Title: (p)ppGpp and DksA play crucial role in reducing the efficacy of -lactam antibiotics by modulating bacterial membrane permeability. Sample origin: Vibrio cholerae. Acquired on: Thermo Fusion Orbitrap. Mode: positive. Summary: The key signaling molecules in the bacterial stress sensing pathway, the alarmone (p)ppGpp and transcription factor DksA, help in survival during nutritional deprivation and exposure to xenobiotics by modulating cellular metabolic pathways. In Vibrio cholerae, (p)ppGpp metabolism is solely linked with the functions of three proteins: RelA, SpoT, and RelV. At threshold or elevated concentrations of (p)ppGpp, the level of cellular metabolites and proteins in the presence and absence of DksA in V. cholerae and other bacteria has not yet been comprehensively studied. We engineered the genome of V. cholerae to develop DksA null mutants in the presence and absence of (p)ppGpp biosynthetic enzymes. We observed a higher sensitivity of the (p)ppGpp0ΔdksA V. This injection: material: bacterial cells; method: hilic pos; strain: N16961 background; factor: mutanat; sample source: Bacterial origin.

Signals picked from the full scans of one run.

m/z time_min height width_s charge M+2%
290.2771 6.54 4.4e3 28 - -
468.7435 6.57 2.2e4 16 - -
296.8530 6.57 1.4e4 19 - -
217.1679 6.57 1.4e4 7 - -
484.7176 6.57 1.3e4 14 - -
246.0795 6.57 1.1e4 9 - -
290.1710 6.57 1.0e4 7 - -
264.2534 6.57 9.1e3 99 - -
107.0704 6.57 9.1e3 108 - -
159.0877 6.57 8.4e3 7 - -
337.3143 6.57 7.7e3 51 - -
134.1176 6.57 6.4e3 7 - -
520.6942 6.57 5.5e3 19 - -
227.1755 6.57 5.1e3 11 - -
115.0503 6.57 4.9e3 18 - -
438.8972 6.57 4.8e3 25 - -
132.0656 6.57 4.8e3 14 - -
275.8475 6.57 4.7e3 25 - -
196.8779 6.60 6.6e4 34 - -
332.8108 6.60 2.4e4 27 - -
254.1612 6.60 2.0e4 14 - -
384.7614 6.60 1.7e4 28 - -
108.0558 6.60 1.4e4 39 - -
408.7408 6.60 1.4e4 28 - -
386.7589 6.60 1.2e4 23 - -
370.7849 6.60 1.1e4 27 - -
316.8368 6.60 9.2e3 32 - -
452.7698 6.60 8.9e3 16 - -
480.6760 6.60 8.9e3 28 - -
498.6474 6.60 7.6e3 25 - -
558.6501 6.60 6.9e3 21 - -
444.6993 6.60 6.8e3 27 - -
334.8089 6.60 6.7e3 35 - -
544.6738 6.60 6.6e3 12 - -
227.2231 6.60 6.5e3 34 - -
122.0893 6.60 5.3e3 16 - -
611.1848 6.60 5.2e3 37 - -
522.6919 6.60 5.1e3 7 - -
394.3469 6.60 5.1e3 35 - -
221.1384 6.60 4.6e3 39 - -
307.1905 6.60 4.6e3 35 - -
164.1282 6.63 1.1e4 9 - -
390.7694 6.63 8.5e3 30 - -
297.3094 6.63 7.9e3 43 - -
526.7023 6.63 6.8e3 21 - -
454.8711 6.63 5.5e3 32 - -
560.6480 6.63 5.2e3 11 - -
203.2230 6.65 5.0e4 35 1 -
214.8499 6.65 2.4e4 44 - -
406.7433 6.65 2.1e4 30 - -
422.7173 6.65 1.7e4 34 - -
288.7820 6.65 1.3e4 32 - -
424.7149 6.65 1.0e4 27 - -
352.8135 6.65 7.6e3 27 - -
482.6734 6.65 7.4e3 30 - -
400.9413 6.65 7.3e3 25 - -
464.7021 6.65 5.6e3 25 - -
428.7254 6.65 5.6e3 27 - -
123.0918 6.65 5.4e3 30 - -
466.6994 6.65 5.0e3 23 - -
484.6709 6.65 4.7e3 18 - -
543.1323 6.68 5.7e4 9 1 -
270.8105 6.68 2.4e4 30 - -
202.1550 6.68 1.6e4 7 - -
287.2217 6.68 9.6e3 101 - -
418.6757 6.68 8.5e3 23 - -
161.1285 6.68 7.6e3 11 - -
392.7671 6.68 6.3e3 30 - -
169.0738 6.71 3.6e4 9 - -
153.0999 6.71 1.7e4 9 - -
527.1585 6.71 1.5e4 7 - -
418.2298 6.71 1.2e4 7 - -
487.1658 6.71 1.1e4 7 - -
168.1496 6.71 1.1e4 9 - -
280.1625 6.71 1.0e4 80 - -
325.1130 6.71 8.8e3 7 - -
382.6988 6.71 8.2e3 27 - -
72.0445 6.71 6.5e3 9 - -
256.8339 6.71 5.1e3 11 - -
668.1245 6.74 3.2e4 9 - -
99.0918 6.74 5.6e3 27 - -
215.2231 6.77 2.8e4 37 - -
286.7844 6.77 2.2e4 35 - -
347.1926 6.77 2.0e4 7 - -
194.1468 6.77 1.1e4 289 - -
137.1325 6.77 8.2e3 284 - -
99.1170 6.77 6.7e3 51 - -
370.7667 6.77 6.4e3 28 - -
115.0755 6.77 6.2e3 51 - -
496.6499 6.77 6.1e3 27 - -
434.6497 6.77 5.4e3 25 - -
289.2737 6.80 2.0e4 142 - -
219.1340 6.80 1.7e4 7 - -
180.9039 6.80 1.7e4 32 - -
346.7404 6.80 1.3e4 25 - -
306.7872 6.80 1.1e4 27 - -
254.8365 6.80 8.7e3 28 - -
310.7639 6.80 7.8e3 27 - -
322.7612 6.80 7.7e3 30 - -
199.0391 6.80 4.8e3 28 - -
